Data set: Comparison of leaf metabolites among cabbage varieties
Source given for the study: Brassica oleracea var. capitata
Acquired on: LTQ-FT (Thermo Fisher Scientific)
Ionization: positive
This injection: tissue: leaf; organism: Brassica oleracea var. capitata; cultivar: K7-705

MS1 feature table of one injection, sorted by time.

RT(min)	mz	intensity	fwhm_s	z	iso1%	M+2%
20.77	609.233	6.7e3	22	-	-	-
20.80	309.997	1.3e4	82	-	-	-
20.80	199.029	1.2e4	28	-	-	-
20.87	381.035	2.6e4	42	-	-	-
20.87	377.047	6.3e3	32	-	-	-
20.90	1119.649	1.1e4	55	-	-	-
20.90	610.305	8.8e3	57	-	-	-
20.90	626.278	6.6e3	28	-	-	-
20.95	294.264	1.2e4	38	-	-	-
20.95	1124.608	7.2e3	30	-	-	-
20.99	1140.655	1.2e4	54	-	-	-
21.09	1101.736	7.8e3	57	-	-	-
21.09	223.567	7.7e3	13	-	-	-
21.12	1110.365	2.5e4	9	-	-	-
21.12	391.284	1.2e4	152	-	-	-
21.12	640.286	9.4e3	13	-	-	-
21.17	202.089	2.7e4	9	-	-	-
21.17	382.029	1.8e4	46	-	-	-
21.17	469.347	9.0e3	61	-	-	-
21.17	540.927	7.1e3	57	-	-	-
21.21	541.280	2.1e4	36	-	-	-
21.21	539.626	1.2e4	21	-	-	-
21.24	207.159	7.6e3	19	-	-	-
21.27	199.029	1.1e4	31	-	-	-
21.27	1132.738	1.0e4	99	-	-	-
21.34	812.411	8.2e3	16	-	-	-
21.39	249.206	2.1e4	69	-	-	-
21.50	381.035	2.9e4	25	-	-	-
21.50	324.206	1.2e4	17	-	-	-
21.50	1104.704	8.4e3	11	-	-	-
21.50	207.159	7.1e3	14	-	-	-
21.54	224.185	1.8e4	23	-	-	-
21.54	198.185	1.1e4	19	-	-	-
21.54	810.453	1.0e4	66	-	-	-
21.54	294.263	1.0e4	21	-	-	-
21.54	545.944	9.8e3	9	-	-	-
21.54	223.573	7.8e3	25	-	-	-
21.57	212.118	1.2e4	7	-	-	-
21.57	267.236	9.3e3	50	-	-	-
21.57	309.997	8.9e3	18	-	-	-
21.57	626.279	8.4e3	12	-	-	-
21.62	610.274	1.7e4	45	1	38	-
21.62	1495.736	1.5e4	71	-	-	-
21.62	278.045	8.5e3	9	-	-	-
21.62	1120.649	7.6e3	23	-	-	-
21.66	212.118	2.5e4	8	-	-	-
21.79	207.159	7.4e3	21	-	-	-
21.85	378.039	4.2e4	169	-	-	-
21.85	382.029	2.7e4	29	-	-	-
21.85	309.997	1.5e4	19	-	-	-
21.85	308.000	1.3e4	14	-	-	-
21.85	1121.730	1.3e4	118	-	-	-
21.88	224.185	2.0e4	25	-	-	-
21.92	199.029	1.5e4	43	-	-	-
21.92	239.212	9.8e3	84	-	-	-
21.92	142.097	8.6e3	40	-	-	-
21.92	469.347	7.9e3	31	-	-	-
21.92	540.604	7.0e3	18	-	-	-
21.95	294.264	1.1e4	110	-	-	-
21.95	1119.765	9.1e3	45	-	-	-
21.99	381.035	2.5e4	27	-	-	-
22.02	810.955	8.8e3	92	-	-	-
22.02	579.270	6.0e3	16	-	-	-
22.07	266.235	6.0e3	17	-	-	-
22.14	249.206	1.8e4	14	-	-	-
22.14	324.207	1.2e4	24	-	-	-
22.14	834.407	1.1e4	68	-	-	-
22.14	811.440	8.6e3	27	-	-	-
22.14	626.279	8.5e3	39	-	-	-
22.21	224.185	1.9e4	30	-	-	-
22.21	1139.651	1.7e4	105	-	-	-
22.30	382.029	1.9e4	18	-	-	-
22.30	198.185	1.3e4	47	-	-	-
22.33	470.108	3.1e4	14	-	-	-
22.33	380.028	2.9e4	171	-	-	-
22.33	239.211	6.3e3	14	-	-	-
22.37	551.852	2.1e4	43	-	-	-
22.37	249.206	2.0e4	40	-	-	-
22.37	308.000	1.6e4	37	-	-	-
22.37	612.289	1.0e4	82	-	-	-
22.40	469.339	7.8e3	128	-	-	-
22.40	640.286	6.6e3	50	-	-	-
22.44	819.415	1.4e4	86	-	-	-
22.44	142.097	8.8e3	38	-	-	-
22.47	697.233	2.7e4	9	-	-	-
22.47	223.573	8.5e3	29	-	-	-
22.47	223.572	6.4e3	20	-	-	-
22.52	812.418	1.4e4	45	-	-	-
22.52	380.037	1.4e4	27	-	-	-
22.52	198.185	1.3e4	21	-	-	-
22.60	1147.755	2.1e4	27	-	-	-
22.60	224.185	1.7e4	10	-	-	-
22.63	381.035	3.3e4	78	-	-	-
22.63	726.359	1.7e4	38	-	-	-
22.63	199.029	1.0e4	24	-	-	-
22.70	380.022	2.0e4	485	1	33	-
22.75	610.273	2.1e4	71	-	-	-
22.75	657.265	7.8e3	20	-	-	-
22.75	811.439	6.9e3	48	-	-	-
22.75	540.604	6.3e3	31	-	-	-
22.78	224.185	1.8e4	9	-	-	-
22.78	223.576	7.3e3	31	-	-	-
22.85	198.185	1.4e4	24	-	-	-
22.88	610.211	1.5e4	158	-	-	-
22.92	683.124	1.6e4	10	-	-	-
22.92	308.000	1.5e4	32	-	-	-
22.92	914.315	9.8e3	12	-	-	-
22.95	351.155	2.1e4	5	-	-	-
22.95	224.185	2.0e4	23	-	-	-
22.95	962.957	1.7e4	10	-	-	-
22.95	306.102	1.4e4	10	-	-	-
22.95	834.908	1.1e4	12	-	-	-
22.95	235.173	6.3e3	47	-	-	-
22.98	320.112	2.7e4	9	-	-	-
23.01	249.206	2.0e4	14	-	-	-
23.01	142.097	1.1e4	37	-	-	-
23.01	376.060	6.9e3	18	-	-	-
23.07	320.113	3.2e4	9	-	-	-
23.07	355.149	1.7e4	15	-	-	-
23.07	540.593	7.3e3	34	-	-	-
23.11	380.040	1.2e4	17	-	-	-
23.16	382.029	2.0e4	19	-	-	-
23.16	235.184	1.8e4	13	-	-	-
23.16	1140.655	1.1e4	17	-	-	-
23.16	810.955	6.3e3	15	-	-	-
23.19	1146.753	2.0e4	17	-	-	-
23.23	899.282	2.2e4	8	-	-	-
23.23	308.000	1.4e4	8	-	-	-
23.23	380.040	1.1e4	13	-	-	-
23.23	469.347	8.6e3	26	-	-	-
23.23	282.279	7.0e3	33	-	-	-
23.26	224.185	2.0e4	19	-	-	-
23.26	408.071	1.7e4	12	-	-	-
23.29	532.183	2.5e4	10	-	-	-
23.29	382.029	1.9e4	28	-	-	-
23.29	1119.767	1.1e4	15	-	-	-
23.29	207.159	6.1e3	22	-	-	-
23.32	1364.515	2.0e4	8	-	-	-
23.32	773.288	1.4e4	8	-	-	-
23.37	336.106	2.1e4	10	-	-	-
23.37	308.000	1.5e4	20	-	-	-
23.37	811.902	9.5e3	9	-	-	-
23.37	391.284	9.3e3	17	-	-	-
23.40	944.382	2.7e4	11	-	-	-
23.40	353.131	2.5e4	11	-	-	-
23.40	353.126	1.8e4	9	-	-	-
23.40	495.114	1.7e4	30	-	-	-
23.44	198.185	1.4e4	26	-	-	-
23.44	379.043	7.1e3	22	-	-	-
23.47	1101.737	7.2e3	21	-	-	-
23.54	198.185	1.6e4	9	-	-	-
23.54	469.339	8.4e3	75	-	-	-
23.59	541.280	2.2e4	11	-	-	-
23.59	199.029	9.6e3	20	-	-	-
23.62	540.593	7.4e3	74	-	-	-
23.66	471.136	2.9e4	10	-	-	-
23.66	612.289	7.7e3	33	-	-	-
23.69	249.206	2.2e4	48	-	-	-
23.69	811.902	9.4e3	13	-	-	-
23.72	391.284	1.0e4	69	-	-	-
23.72	376.020	7.4e3	36	-	-	-
23.72	223.576	7.2e3	41	-	-	-
23.72	1120.648	6.2e3	20	-	-	-
23.76	1121.730	1.5e4	62	-	-	-
23.76	1147.755	1.5e4	74	-	-	-
23.81	224.185	2.3e4	38	-	-	-
23.81	382.029	2.2e4	12	-	-	-
23.81	726.359	1.8e4	33	-	-	-
23.88	142.097	1.0e4	21	-	-	-
23.88	469.361	6.6e3	23	-	-	-
23.92	1132.738	9.6e3	65	1	98	-
23.95	422.087	3.1e4	9	-	-	-
23.95	1013.334	2.3e4	9	-	-	-
23.95	382.029	2.0e4	29	-	-	-
23.95	551.853	1.7e4	69	-	-	-
23.95	308.000	1.3e4	11	-	-	-
23.98	199.029	1.6e4	21	-	-	-
23.98	405.050	1.1e4	9	-	-	-
24.04	381.035	3.0e4	52	-	-	-
24.04	818.396	9.7e3	27	-	-	-
24.04	1119.767	6.6e3	61	-	-	-
24.07	1102.621	8.4e3	64	-	-	-
24.11	772.265	3.7e4	11	1	34	-
24.14	198.185	1.4e4	24	-	-	-
24.18	1146.752	2.3e4	34	-	-	-
24.18	1119.648	1.3e4	100	-	-	-
24.21	502.080	1.1e4	12	-	-	-
24.26	249.206	2.2e4	36	-	-	-
24.26	309.997	1.4e4	118	-	-	-
24.30	376.042	4.2e4	348	-	-	-
24.30	239.211	8.6e3	31	-	-	-
24.33	541.281	2.0e4	44	-	-	-
24.33	207.159	9.7e3	16	-	-	-
24.33	142.097	9.4e3	27	-	-	-
24.37	610.273	2.0e4	31	-	-	-
24.37	308.000	1.3e4	17	-	-	-
24.37	493.116	1.2e4	33	-	-	-
24.37	613.211	7.3e3	18	-	-	-
24.40	685.480	7.4e3	16	-	-	-
24.44	380.038	1.5e4	17	-	-	-
